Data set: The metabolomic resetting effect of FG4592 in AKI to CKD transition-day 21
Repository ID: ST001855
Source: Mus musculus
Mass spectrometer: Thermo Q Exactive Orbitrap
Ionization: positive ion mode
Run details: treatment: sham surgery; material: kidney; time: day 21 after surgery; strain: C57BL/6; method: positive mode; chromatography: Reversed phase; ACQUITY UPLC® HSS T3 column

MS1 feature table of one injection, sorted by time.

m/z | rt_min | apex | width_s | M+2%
138.1 | 1.14 | 5.4e5 | 14 | -
206.1 | 1.14 | 4.0e5 | 10 | -
137.1 | 1.14 | 3.8e5 | 22 | -
219.0 | 1.16 | 3.6e6 | 11 | -
95.0 | 1.16 | 2.8e6 | 7 | -
150.0 | 1.16 | 2.0e6 | 12 | -
101.0 | 1.16 | 1.7e6 | 9 | -
81.5 | 1.16 | 1.3e6 | 7 | -
139.0 | 1.16 | 7.2e5 | 15 | -
139.1 | 1.16 | 2.7e5 | 27 | -
83.0 | 1.16 | 2.5e5 | 5 | -
108.5 | 1.16 | 2.2e5 | 11 | -
147.0 | 1.18 | 3.3e6 | 7 | 6
87.0 | 1.18 | 3.2e6 | 7 | 15
224.0 | 1.18 | 3.0e6 | 7 | 22
94.5 | 1.18 | 3.0e6 | 5 | -
266.0 | 1.18 | 3.0e6 | 5 | -
98.0 | 1.18 | 3.0e6 | 7 | -
164.1 | 1.18 | 2.9e6 | 5 | -
103.0 | 1.18 | 2.9e6 | 7 | -
240.0 | 1.18 | 2.8e6 | 5 | -
101.0 | 1.18 | 2.7e6 | 4 | -
155.0 | 1.18 | 2.4e6 | 14 | 24
121.0 | 1.18 | 2.3e6 | 7 | -
217.0 | 1.18 | 2.2e6 | 7 | -
132.0 | 1.18 | 2.2e6 | 12 | -
185.0 | 1.18 | 1.9e6 | 7 | -
209.1 | 1.18 | 1.8e6 | 7 | -
85.0 | 1.18 | 1.7e6 | 5 | -
273.9 | 1.18 | 1.7e6 | 5 | -
201.0 | 1.18 | 1.7e6 | 11 | -
162.0 | 1.18 | 1.7e6 | 7 | -
88.0 | 1.18 | 1.6e6 | 7 | -
281.0 | 1.18 | 1.5e6 | 7 | -
124.0 | 1.18 | 1.5e6 | 5 | -
186.1 | 1.18 | 1.5e6 | 7 | -
255.9 | 1.18 | 1.4e6 | 4 | -
150.0 | 1.18 | 1.4e6 | 7 | -
99.5 | 1.18 | 1.3e6 | 7 | -
142.1 | 1.18 | 1.2e6 | 5 | -
185.0 | 1.18 | 1.2e6 | 7 | -
119.0 | 1.18 | 1.1e6 | 5 | -
111.0 | 1.18 | 1.0e6 | 7 | -
140.0 | 1.18 | 9.7e5 | 8 | -
111.0 | 1.18 | 9.2e5 | 8 | -
365.1 | 1.18 | 9.0e5 | 5 | -
197.0 | 1.18 | 8.5e5 | 7 | -
199.2 | 1.18 | 7.8e5 | 46 | -
122.5 | 1.18 | 7.6e5 | 4 | -
83.0 | 1.18 | 7.3e5 | 7 | -
304.1 | 1.18 | 6.9e5 | 7 | -
187.0 | 1.18 | 6.9e5 | 7 | -
92.5 | 1.18 | 6.8e5 | 5 | -
287.0 | 1.18 | 6.6e5 | 7 | -
142.0 | 1.18 | 6.0e5 | 7 | -
117.0 | 1.18 | 5.9e5 | 7 | -
142.0 | 1.18 | 5.0e5 | 5 | -
231.0 | 1.18 | 4.5e5 | 7 | -
273.0 | 1.18 | 4.0e5 | 7 | -
251.0 | 1.18 | 3.4e5 | 8 | -
237.0 | 1.18 | 3.3e5 | 5 | -
196.9 | 1.18 | 3.2e5 | 7 | -
89.5 | 1.18 | 3.2e5 | 14 | -
137.0 | 1.18 | 2.7e5 | 12 | -
83.0 | 1.20 | 3.5e6 | 4 | -
103.0 | 1.20 | 3.4e6 | 4 | -
267.0 | 1.20 | 3.4e6 | 5 | -
156.0 | 1.20 | 3.0e6 | 7 | 17
147.0 | 1.20 | 3.0e6 | 5 | 6
235.0 | 1.20 | 2.7e6 | 5 | -
174.0 | 1.20 | 2.7e6 | 7 | -
83.0 | 1.20 | 2.3e6 | 8 | -
85.0 | 1.20 | 1.8e6 | 7 | -
235.2 | 1.20 | 1.5e6 | 7 | -
103.1 | 1.20 | 1.2e6 | 7 | -
139.0 | 1.20 | 1.2e6 | 5 | -
104.1 | 1.20 | 1.1e6 | 7 | -
119.0 | 1.20 | 1.0e6 | 5 | -
168.0 | 1.20 | 9.6e5 | 7 | -
347.1 | 1.20 | 9.2e5 | 7 | -
245.0 | 1.20 | 8.1e5 | 9 | -
424.0 | 1.20 | 7.1e5 | 4 | -
102.5 | 1.20 | 7.0e5 | 5 | -
170.0 | 1.20 | 6.4e5 | 5 | -
182.0 | 1.20 | 5.9e5 | 7 | -
195.0 | 1.20 | 5.8e5 | 7 | -
166.1 | 1.20 | 5.6e5 | 8 | -
263.9 | 1.20 | 5.3e5 | 7 | -
203.0 | 1.20 | 5.3e5 | 7 | -
232.9 | 1.20 | 4.9e5 | 7 | -
145.0 | 1.20 | 4.8e5 | 7 | -
305.0 | 1.20 | 4.2e5 | 4 | -
204.1 | 1.20 | 3.6e5 | 8 | -
182.1 | 1.20 | 3.3e5 | 22 | -
181.0 | 1.20 | 3.2e5 | 14 | -
176.0 | 1.20 | 2.9e5 | 5 | -
104.1 | 1.23 | 2.6e6 | 9 | -
164.1 | 1.23 | 1.8e6 | 7 | -
172.0 | 1.23 | 6.2e5 | 9 | -
237.2 | 1.23 | 5.9e5 | 7 | -
